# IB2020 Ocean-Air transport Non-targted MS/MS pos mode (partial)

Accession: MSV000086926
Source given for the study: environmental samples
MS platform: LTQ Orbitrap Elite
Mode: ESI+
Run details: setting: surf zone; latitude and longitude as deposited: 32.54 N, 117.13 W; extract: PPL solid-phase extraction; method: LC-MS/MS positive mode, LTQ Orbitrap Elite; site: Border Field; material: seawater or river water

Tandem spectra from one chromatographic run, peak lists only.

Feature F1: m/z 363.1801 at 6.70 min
<masses>151.075 187.111 203.106 215.105 225.127 229.122 239.142 243.101 243.138 257.115 257.152 259.131 261.110 267.138 271.133 271.168 275.125 275.163 285.112 285.147 289.106 289.139 299.127 299.163 303.122 303.158 313.142 317.137 317.173 319.151 327.157 331.117 331.153 345.134 345.168 345.206</masses>
<heights>264 234 268 270 263 425 252 407 312 378 484 230 243 248 327 231 321 230 356 557 260 333 294 527 408 814 459 414 587 241 508 409 552 243 999 328</heights>

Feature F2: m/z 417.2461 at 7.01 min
<masses>417.205 417.246</masses>
<heights>124 999</heights>

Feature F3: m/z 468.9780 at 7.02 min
<masses>169.013 174.067 175.075 186.015 300.971 326.950 342.072 468.977</masses>
<heights>56 118 49 19 12 12 14 999</heights>

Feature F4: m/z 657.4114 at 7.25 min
<masses>61.977 102.927 113.152 121.064 156.101 189.888 233.024 244.152 253.134 266.173 267.761 484.299 485.929 498.051 540.919 574.830 639.392</masses>
<heights>54 50 50 48 999 49 50 76 49 84 48 55 50 45 45 72 108</heights>

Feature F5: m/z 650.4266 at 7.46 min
<masses>68.972 70.028 82.068 104.107 121.101 121.927 123.116 147.079 155.106 164.961 174.134 175.148 176.980 183.914 184.072 188.156 193.158 225.141 226.752 325.884 420.135 437.411 486.223 492.109 530.183 546.034 570.324 632.402 650.428</masses>
<heights>34 64 34 99 62 39 39 38 77 39 42 44 43 40 130 38 37 40 39 39 37 39 38 37 38 40 87 117 999</heights>

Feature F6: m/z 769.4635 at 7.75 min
<masses>57.923 59.969 62.054 66.098 71.880 104.107 145.070 178.094 200.237 201.240 231.289 498.870 582.143 593.295 648.340 673.408 691.430 709.440 710.423 727.816 751.434 769.462</masses>
<heights>19 14 15 14 18 15 15 16 191 49 18 15 17 17 17 16 116 454 32 18 48 999</heights>

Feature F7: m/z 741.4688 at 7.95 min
<masses>66.928 102.954 124.967 130.849 144.044 149.097 156.101 184.073 214.240 301.159 344.031 565.468 589.416 681.443 682.431 741.465</masses>
<heights>9 11 10 10 10 12 122 12 24 12 10 11 16 120 23 999</heights>

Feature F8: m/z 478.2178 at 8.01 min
<masses>112.112 238.216 332.294 350.304 478.214</masses>
<heights>999 77 52 475 147</heights>

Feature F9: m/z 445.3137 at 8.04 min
<masses>95.085 107.085 109.101 119.085 133.101 135.080 137.059 143.117 145.101 149.096 151.075 159.116 161.096 173.096 175.111 177.091 179.106 187.110 189.091 217.085 217.122 231.138 241.158 261.112 285.148 297.149 317.172 335.164 353.174 367.188 385.162 385.199 413.194 427.209 431.997 445.314</masses>
<heights>18 23 18 18 21 22 17 25 16 19 16 16 23 18 19 20 18 21 16 18 15 18 16 16 19 19 21 16 27 22 18 23 24 23 15 999</heights>

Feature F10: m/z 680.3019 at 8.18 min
<masses>95.085 104.107 123.080 149.095 156.101 177.127 184.073 195.138 196.133 208.169 236.162 248.201 253.180 264.195 280.190 282.205 292.189 310.200 322.237 364.076 394.087 410.115 438.112 442.332 450.147 460.339 478.351 498.355 516.367 534.377 552.390 588.258 606.258 644.276 662.286 680.297</masses>
<heights>34 31 35 26 253 26 40 33 52 110 59 29 26 36 57 766 34 291 246 75 22 31 645 110 42 184 135 39 626 999 704 24 34 88 98 329</heights>

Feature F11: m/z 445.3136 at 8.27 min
<masses>95.085 107.086 109.065 109.101 119.086 121.101 125.096 133.101 137.096 145.101 147.117 149.097 155.010 157.101 159.117 161.097 161.132 171.117 173.133 175.113 177.128 187.112 189.091 191.107 231.138 243.138 257.118 281.155 367.227 399.216 401.193 413.155 413.197 427.209 427.248 445.315</masses>
<heights>12 12 9 12 10 9 8 8 8 8 10 8 13 10 12 10 8 9 9 8 9 12 9 9 8 8 9 8 8 8 9 10 8 8 9 999</heights>

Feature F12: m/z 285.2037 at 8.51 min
<masses>71.085 81.069 85.101 95.085 97.101 109.100 123.116 137.132 157.101 169.101 171.116 173.096 183.115 197.095 197.132 201.128 211.075 211.111 211.148 225.090 225.126 225.163 227.105 229.122 229.215 239.143 239.178 243.137 243.173 253.098 253.117 257.115 257.152 267.137 267.174 285.207</masses>
<heights>63 39 66 68 47 38 46 46 39 42 75 41 67 44 69 50 51 81 67 79 142 68 42 50 52 107 61 139 41 40 57 42 83 112 113 999</heights>

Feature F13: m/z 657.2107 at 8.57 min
<masses>107.085 133.101 138.091 147.116 173.096 184.073 195.062 206.066 209.079 213.073 281.098 295.114 299.108 367.136 367.245 381.151 385.145 453.175 467.187 471.182 529.296 553.222 557.218</masses>
<heights>27 30 28 27 20 27 102 30 104 87 321 319 190 171 29 558 358 21 362 222 999 177 88</heights>

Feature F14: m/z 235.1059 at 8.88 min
<masses>111.053 151.039 152.042 235.106</masses>
<heights>227 566 25 999</heights>

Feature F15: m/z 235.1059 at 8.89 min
<masses>111.053 151.039 152.042 235.106</masses>
<heights>183 470 16 999</heights>

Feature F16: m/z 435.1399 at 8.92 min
<masses>93.070 95.085 107.086 109.101 119.085 121.101 123.080 133.101 135.117 137.096 139.075 145.101 147.081 149.096 151.075 159.117 161.096 163.112 173.096 179.107 185.096 187.112 189.091 191.107 217.123 311.165 369.081 375.180 389.106 394.111 399.178 407.117 412.123 417.276 430.134 431.999</masses>
<heights>29 32 34 37 27 30 27 32 42 29 32 28 30 37 30 31 32 28 30 34 27 27 29 28 30 27 37 33 151 95 38 637 999 34 758 35</heights>

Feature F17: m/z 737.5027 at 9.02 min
<masses>184.072 737.500</masses>
<heights>6 999</heights>

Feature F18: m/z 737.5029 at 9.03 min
<masses>737.500 737.613 737.662</masses>
<heights>999 33 30</heights>

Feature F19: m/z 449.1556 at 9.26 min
<masses>81.069 95.085 109.100 121.039 121.100 123.116 133.100 141.127 145.100 161.095 217.122 243.046 257.061 365.081 383.096 385.114 403.122 408.126 421.133 426.138 431.291 439.141 444.149 449.152</masses>
<heights>25 21 30 70 23 22 24 24 24 20 33 25 47 21 64 22 179 118 733 999 158 20 839 216</heights>

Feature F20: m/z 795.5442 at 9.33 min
<masses>795.541</masses>
<heights>999</heights>

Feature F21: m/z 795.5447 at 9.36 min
<masses>104.106 795.542</masses>
<heights>6 999</heights>

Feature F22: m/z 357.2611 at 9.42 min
<masses>357.149 357.260</masses>
<heights>61 999</heights>

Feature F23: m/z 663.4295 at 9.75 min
<masses>124.999 184.073 663.427</masses>
<heights>7 37 999</heights>

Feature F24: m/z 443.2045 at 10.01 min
<masses>142.938 323.256 363.246 385.291 443.205</masses>
<heights>38 6 6 14 999</heights>

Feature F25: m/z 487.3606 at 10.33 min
<masses>487.231 487.359</masses>
<heights>140 999</heights>

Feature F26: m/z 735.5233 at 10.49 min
<masses>735.520 735.631 735.682</masses>
<heights>999 33 31</heights>

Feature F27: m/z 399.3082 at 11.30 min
<masses>398.152 399.160 399.307</masses>
<heights>24 139 999</heights>

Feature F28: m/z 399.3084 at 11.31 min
<masses>398.152 399.160 399.307</masses>
<heights>24 184 999</heights>

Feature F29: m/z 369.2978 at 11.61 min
<masses>324.325 369.296</masses>
<heights>9 999</heights>

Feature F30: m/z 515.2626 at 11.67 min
<masses>142.934 395.312 396.315 435.303 515.261</masses>
<heights>6 27 6 5 999</heights>
